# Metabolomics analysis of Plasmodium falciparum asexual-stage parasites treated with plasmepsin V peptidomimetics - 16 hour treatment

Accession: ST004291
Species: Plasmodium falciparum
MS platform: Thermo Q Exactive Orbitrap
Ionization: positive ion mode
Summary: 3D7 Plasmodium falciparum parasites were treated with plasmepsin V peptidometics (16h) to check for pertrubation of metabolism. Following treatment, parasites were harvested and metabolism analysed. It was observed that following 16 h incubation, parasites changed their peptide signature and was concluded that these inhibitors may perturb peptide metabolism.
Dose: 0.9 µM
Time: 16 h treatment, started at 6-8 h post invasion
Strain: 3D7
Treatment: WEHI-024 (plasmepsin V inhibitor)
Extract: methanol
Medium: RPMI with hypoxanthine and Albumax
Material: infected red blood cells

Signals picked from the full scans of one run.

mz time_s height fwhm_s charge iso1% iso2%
661.194 238 5.5e5 6 - - -
651.522 238 5.3e5 11 - - -
801.680 238 4.3e5 7 - - -
645.609 238 4.2e5 9 - - -
654.611 238 3.7e5 10 - - -
813.683 239 7.4e6 54 1 52 -
763.597 239 2.4e6 30 1 17 -
768.550 239 1.3e6 7 - - -
680.873 239 6.0e5 5 - - -
671.089 239 4.4e5 9 - - -
715.003 239 4.3e5 16 - - -
700.328 239 4.1e5 10 - - -
90.409 239 4.1e5 47 - - -
87.511 239 4.0e5 15 - - -
618.790 239 3.9e5 3 - - -
623.395 240 7.8e5 7 - - -
632.301 240 6.9e5 13 - - -
702.552 240 6.8e5 8 - - -
649.510 240 6.7e5 8 - - -
720.543 240 6.6e5 17 - - -
645.509 240 5.7e5 20 - - -
646.297 240 5.4e5 6 - - -
267.171 240 4.9e5 12 - - -
646.741 240 4.4e5 9 - - -
632.202 240 4.2e5 14 - - -
360.289 240 4.0e5 10 - - -
708.444 240 3.9e5 4 - - -
631.999 240 3.8e5 7 - - -
684.929 241 5.3e5 18 - - -
627.493 241 5.2e5 5 - - -
640.905 242 8.2e5 8 2 60 -
649.809 242 7.7e5 13 - - -
705.220 242 6.7e5 17 - - -
676.426 242 6.4e5 10 - - -
627.897 242 6.2e5 9 - - -
690.433 242 5.6e5 14 - - -
685.030 242 5.3e5 6 - - -
660.972 242 4.0e5 15 - - -
651.634 242 3.8e5 6 - - -
788.497 242 3.4e5 5 - - -
628.303 242 3.4e5 11 - - -
780.236 242 3.3e5 9 - - -
671.622 243 8.9e5 6 - - -
650.010 243 7.6e5 5 - - -
636.307 243 5.7e5 6 - - -
661.083 243 5.7e5 12 - - -
685.767 243 5.6e5 12 - - -
670.977 243 5.6e5 6 - - -
698.341 243 5.4e5 6 - - -
700.440 243 5.4e5 16 - - -
700.219 243 4.3e5 6 - - -
729.901 243 3.4e5 5 - - -
658.414 244 7.9e5 7 2 55 -
662.819 244 7.4e5 8 - - -
680.983 244 6.4e5 6 - - -
665.976 244 5.6e5 10 - - -
693.735 244 5.0e5 11 - - -
689.332 244 4.6e5 14 - - -
672.023 244 3.7e5 14 - - -
620.393 244 3.6e5 19 - - -
644.497 244 3.4e5 4 - - -
631.620 244 3.3e5 7 - - -
663.018 245 7.7e5 14 - - -
705.443 245 6.6e5 11 - - -
627.796 245 6.5e5 9 - - -
614.489 245 5.7e5 9 - - -
680.927 245 5.6e5 8 - - -
667.519 245 5.4e5 13 - - -
757.973 245 5.4e5 6 - - -
645.407 245 5.3e5 8 - - -
664.418 245 5.0e5 11 - - -
640.807 245 4.9e5 8 - - -
698.240 245 3.9e5 6 - - -
87.063 245 3.8e5 5 - - -
675.870 245 3.7e5 9 - - -
799.668 245 3.6e5 18 - - -
645.306 246 7.6e5 8 - - -
685.653 246 6.2e5 18 - - -
676.127 246 6.0e5 9 - - -
641.106 246 5.7e5 6 - - -
672.124 246 5.3e5 10 - - -
627.596 246 5.1e5 11 - - -
661.530 246 4.5e5 11 - - -
735.963 246 4.4e5 10 - - -
690.323 246 3.9e5 9 3 128 -
813.374 246 3.2e5 7 - - -
623.294 247 7.4e5 7 - - -
641.004 247 6.9e5 15 - - -
654.412 247 6.4e5 8 - - -
641.627 247 6.2e5 9 - - -
339.345 247 6.2e5 57 - - -
654.312 247 6.1e5 9 - - -
671.722 247 6.0e5 10 - - -
654.012 247 5.9e5 12 - - -
656.190 247 5.4e5 11 - - -
644.406 247 5.4e5 12 - - -
774.483 247 5.3e5 13 - - -
646.407 247 5.2e5 11 - - -
734.681 247 4.9e5 7 - - -
640.405 247 4.8e5 11 - - -
666.198 247 4.7e5 11 - - -
715.116 247 4.6e5 8 3 104 -
640.706 247 4.4e5 7 - - -
841.713 247 4.3e5 53 - - -
653.913 247 4.3e5 16 - - -
695.769 247 3.8e5 9 - - -
719.895 247 3.8e5 9 - - -
720.452 247 3.2e5 5 - - -
701.557 248 1.3e6 29 1 51 -
649.711 248 7.9e5 7 - - -
667.619 248 7.1e5 9 - - -
689.233 248 6.8e5 6 - - -
685.541 248 6.7e5 6 - - -
730.588 248 5.8e5 15 - - -
663.119 248 5.6e5 8 - - -
719.532 248 5.2e5 6 - - -
666.087 248 4.0e5 11 - - -
652.592 248 3.2e5 7 - - -
658.615 248 1.1e6 18 - - -
676.028 248 8.3e5 4 - - -
658.715 248 7.9e5 11 - - -
667.420 248 7.2e5 6 - - -
667.320 248 6.6e5 13 - - -
695.438 248 6.1e5 8 - - -
649.910 248 5.6e5 20 - - -
729.681 248 5.3e5 9 - - -
685.430 248 5.1e5 21 - - -
645.209 248 4.9e5 10 - - -
720.548 248 4.3e5 17 - - -
646.518 248 4.3e5 19 - - -
684.829 248 4.1e5 6 - - -
663.218 248 4.0e5 19 - - -
690.879 248 4.0e5 11 - - -
624.393 248 3.9e5 6 - - -
685.874 248 3.8e5 8 - - -
744.355 248 3.7e5 5 - - -
693.935 248 3.3e5 7 - - -
785.652 249 8.8e5 48 - - -
636.501 249 8.6e5 7 - - -
627.696 249 7.8e5 4 - - -
658.515 249 7.3e5 16 - - -
632.101 249 6.3e5 16 - - -
695.324 249 5.9e5 16 3 69 -
739.460 249 5.2e5 8 - - -
329.149 249 4.2e5 14 - - -
672.422 249 4.1e5 10 - - -
759.630 249 4.0e5 28 - - -
648.500 249 3.6e5 12 - - -
731.605 250 1.2e6 41 1 42 -
662.918 250 8.4e5 8 - - -
689.559 250 8.1e5 32 1 65 -
654.111 250 7.6e5 9 - - -
698.037 250 5.5e5 4 - - -
685.131 250 5.3e5 11 - - -
742.524 250 5.0e5 11 - - -
667.122 250 4.6e5 11 - - -
620.302 250 4.4e5 8 - - -
703.573 251 8.2e6 40 1 42 14
675.542 251 1.3e6 28 1 44 17
671.822 251 8.5e5 18 - - -
632.401 251 8.3e5 4 - - -
680.427 251 6.5e5 15 1 44 -
729.591 251 6.1e5 22 - - -
652.411 251 5.0e5 8 - - -
700.216 251 4.6e5 4 - - -
636.848 251 4.4e5 20 - - -
619.092 251 4.3e5 6 - - -
618.891 251 3.8e5 7 - - -
641.740 251 3.8e5 9 - - -
338.341 252 2.2e6 61 - - -
649.626 252 4.5e5 17 - - -
208.097 252 4.4e5 16 - - -
749.246 252 3.9e5 9 - - -
636.306 252 3.8e5 6 - - -
552.402 256 5.5e5 20 - - -
725.557 258 1.0e6 36 - - -
788.672 258 6.4e5 45 - - -
641.104 258 3.6e5 9 - - -
641.004 258 3.4e5 6 - - -
207.159 259 1.8e6 14 1 11 -
428.373 260 3.9e6 20 1 31 -
787.667 261 1.7e6 67 - - -
224.185 261 9.8e5 14 1 16 -
424.342 261 9.7e5 17 - - -
414.357 261 5.5e5 19 1 34 -
524.371 261 7.3e6 17 1 27 5
426.357 261 4.7e6 18 1 27 -
546.353 261 1.3e6 17 1 32 -
544.338 261 9.0e5 15 - - -
254.102 261 8.6e5 9 - - -
654.212 261 4.5e5 6 - - -
817.706 263 6.0e5 125 - - -
726.556 263 5.5e5 40 - - -
519.325 263 4.0e5 14 - - -
502.291 263 3.4e5 16 - - -
480.213 263 3.2e5 9 - - -
400.341 264 4.9e6 17 1 26 5
522.355 264 2.6e6 17 1 30 -
520.339 264 1.1e6 14 1 33 -
194.081 264 7.9e5 14 - - -
252.180 264 3.7e5 14 - - -
235.154 264 3.5e5 15 - - -
542.322 264 3.3e5 11 - - -
815.696 265 3.9e6 90 - - -
496.339 267 6.8e6 15 1 27 6
518.322 267 1.4e6 16 - - -
480.345 267 6.5e5 15 - - -
510.355 267 5.8e5 17 - - -
466.329 268 6.1e5 16 1 31 -
482.360 269 3.3e5 14 1 23 -
816.702 270 1.9e6 131 - - -
315.133 270 9.9e5 9 1 19 -
333.144 270 5.4e5 11 1 10 -
240.086 270 4.0e5 8 - - -
813.619 270 3.5e5 8 - - -
372.310 270 3.3e5 13 - - -
838.686 273 4.4e5 22 1 61 -
836.676 275 5.5e5 30 - - -
453.844 277 3.5e5 11 - - -
679.510 278 7.5e6 6 1 45 11
242.102 278 2.9e6 6 1 12 -
701.492 278 1.9e6 6 1 41 -
835.666 278 1.1e6 29 - - -
696.537 278 9.9e5 7 1 49 -
837.680 278 7.3e5 30 - - -
256.117 278 6.6e5 6 - - -
276.728 278 6.4e5 6 2 40 -
362.241 278 5.8e5 6 2 35 -
809.650 278 3.9e5 23 - - -
453.343 279 4.6e7 5 1 27 4
340.259 279 2.7e7 6 2 47 -
475.325 279 9.7e6 5 1 31 3
470.370 279 9.4e6 4 1 31 4
351.250 279 4.6e6 6 2 43 -
172.133 279 1.8e6 8 1 9 -
375.155 279 7.8e5 5 1 32 -
413.288 279 6.5e5 5 2 64 -
166.086 279 6.1e5 31 1 8 -
240.086 279 5.4e5 5 - - -
272.112 279 4.7e5 6 - - -
232.118 279 3.9e5 4 - - -
224.091 279 3.9e5 6 - - -
344.227 279 3.4e5 4 - - -
373.233 280 3.4e6 4 1 20 -
361.139 280 2.9e6 4 1 23 -
217.107 280 1.5e6 4 1 10 -
258.096 280 1.4e6 4 - - -
393.165 280 1.3e6 4 1 20 -
252.144 280 1.3e6 4 - - -
300.202 280 1.2e6 4 - - -
257.099 280 1.1e6 4 - - -
235.117 280 1.1e6 4 - - -
481.683 280 7.7e5 3 2 54 -
239.149 280 7.6e5 4 - - -
244.118 280 7.1e5 4 - - -
198.076 280 7.0e5 11 - - -
599.400 280 6.9e5 4 1 44 -
256.175 280 4.9e5 4 - - -
395.215 280 4.8e5 3 - - -
230.102 280 4.3e5 9 - - -
184.097 280 3.9e5 5 - - -
421.160 280 3.6e5 4 - - -
476.251 280 3.6e5 4 - - -
615.179 280 3.4e5 6 1 40 -
227.175 281 1.9e7 11 1 12 1
462.348 281 1.1e6 5 2 59 -
234.077 281 9.3e5 34 - - -
249.157 281 7.0e5 9 - - -
195.123 281 6.3e5 24 - - -
259.165 281 3.3e5 6 - - -
212.095 282 5.4e6 61 1 8 -
369.351 283 4.6e5 5 1 36 -
380.900 286 6.3e5 175 - - -
649.631 286 4.8e5 58 - - -
349.264 286 1.6e6 12 2 49 -
768.544 286 4.5e5 39 - - -
274.910 290 1.3e6 165 - - -
171.113 291 3.9e5 58 - - -
526.883 294 5.9e5 177 - - -
446.845 294 3.8e5 176 - - -
548.865 294 3.4e5 177 - - -
340.881 295 8.9e5 122 - - -
380.874 295 5.2e5 138 - - -
212.936 299 3.2e5 132 - - -
358.918 300 3.7e5 143 - - -
402.882 305 3.6e5 179 - - -
252.928 306 4.4e5 165 - - -
464.882 306 3.4e5 176 - - -
168.946 307 2.4e6 173 - - -
296.918 309 9.4e5 167 1 5 -
318.900 309 9.0e5 175 - - -
128.953 313 6.7e6 178 - - -
174.149 315 4.6e6 22 1 10 -
234.917 316 2.1e6 172 - - -
632.846 319 3.2e5 179 - - -
227.175 422 8.8e5 14 1 13 -
149.023 454 7.2e5 8 - - -
524.371 454 4.9e5 10 - - -
195.065 454 4.2e5 5 1 7 -
496.339 455 8.9e5 7 - - -
387.248 455 4.6e5 6 - - -
195.122 455 3.3e5 9 - - -
581.290 456 5.6e5 6 - - -
453.343 457 2.8e8 5 1 27 4
475.325 457 7.7e7 5 1 27 4
470.369 457 6.2e7 5 1 27 4
113.334 457 1.1e6 5 - - -
497.307 457 9.1e5 5 - - -
785.475 457 8.7e5 4 - - -
100.112 457 5.8e5 6 - - -
209.165 457 5.5e5 5 - - -
679.510 458 1.1e8 5 1 42 10
701.492 458 7.1e7 4 1 42 10
227.175 458 5.9e7 6 1 13 1
696.536 458 1.5e7 5 1 45 11
249.157 458 6.1e6 5 - - -
247.166 458 1.6e6 4 - - -
723.473 458 1.2e6 5 - - -
355.063 458 1.2e6 5 - - -
151.096 458 7.1e5 4 - - -
174.149 459 1.4e8 4 1 10 -
453.844 459 2.4e6 6 - - -
464.334 459 2.1e6 4 2 32 -
257.099 459 1.7e6 3 - - -
196.130 459 1.5e6 4 - - -
218.112 459 7.6e5 3 - - -
124.087 459 6.9e5 3 - - -
227.677 459 4.4e5 4 - - -
114.127 459 4.3e5 3 - - -
340.259 460 8.4e7 4 2 43 -
351.250 460 2.0e7 4 2 40 -
362.241 460 1.7e6 6 2 55 -
298.096 460 1.6e6 4 - - -
123.055 460 1.2e6 3 - - -
616.180 460 1.0e6 4 1 19 -
413.287 460 9.3e5 3 2 25 -
246.169 460 8.8e5 4 - - -
331.253 460 8.5e5 4 - - -
217.107 460 8.3e5 8 - - -
252.143 460 7.6e5 3 - - -
198.076 460 6.2e5 3 - - -
235.117 460 5.5e5 4 - - -
250.006 460 5.5e5 5 - - -
332.330 460 4.7e5 6 - - -
361.139 460 3.5e5 3 - - -
615.178 461 1.6e6 4 - - -
234.077 461 1.3e6 8 - - -
276.728 461 1.2e6 6 2 42 -
660.378 461 3.5e5 7 1 50 -
526.883 465 5.3e5 113 - - -
380.874 466 3.8e5 113 - - -
196.064 471 3.4e5 13 - - -
170.081 472 4.2e6 9 1 9 1
168.065 477 4.5e5 11 1 9 -
380.900 478 4.8e5 114 - - -
252.928 480 3.7e5 113 - - -
128.953 490 6.0e6 128 1 2 -
168.946 490 2.0e6 121 - - -
144.982 490 3.2e5 115 - - -
716.829 490 3.2e5 129 - - -
232.154 491 3.7e5 14 1 15 -
247.144 497 1.4e7 14 1 15 1
188.070 497 1.0e6 14 1 13 -
263.139 497 3.8e5 20 - - -
296.918 498 7.7e5 114 - - -
446.845 499 3.7e5 128 - - -
220.118 510 9.6e5 18 1 12 -
345.086 544 5.3e5 16 - - -
218.138 546 2.1e6 17 1 12 2
136.062 546 5.9e5 14 1 9 -
241.154 555 5.1e6 15 1 13 1
130.159 556 1.1e6 47 - - -
229.154 561 3.6e6 15 1 11 1
166.086 582 5.1e6 17 1 10 -
120.081 582 6.6e5 17 1 12 -
417.197 582 4.3e5 15 1 20 -
188.068 582 3.2e5 14 - - -
224.128 584 7.4e5 18 1 15 -
276.101 587 1.3e6 16 1 13 5
302.125 587 4.8e5 11 1 18 -
244.111 588 6.7e5 15 - - -
137.046 592 8.4e7 14 1 6 -
295.066 592 5.0e6 11 1 9 -
262.164 592 1.2e6 19 1 18 -
182.104 592 1.2e6 13 1 8 -
138.043 592 1.2e6 14 - - -
273.084 592 1.2e6 9 1 11 -
154.072 592 4.2e5 7 - - -
171.113 592 4.0e5 314 1 11 -
181.010 593 4.3e5 12 - - -
137.026 594 5.9e5 7 - - -
137.060 594 3.7e5 8 - - -
159.028 595 1.1e7 17 1 6 -
119.035 595 4.5e5 13 - - -
397.126 598 7.7e5 13 1 19 -
375.144 598 4.2e5 13 - - -
617.178 607 1.3e6 82 - - -
144.102 607 8.5e5 16 1 6 -
86.096 610 3.6e5 8 - - -
130.050 613 4.9e6 16 1 5 -
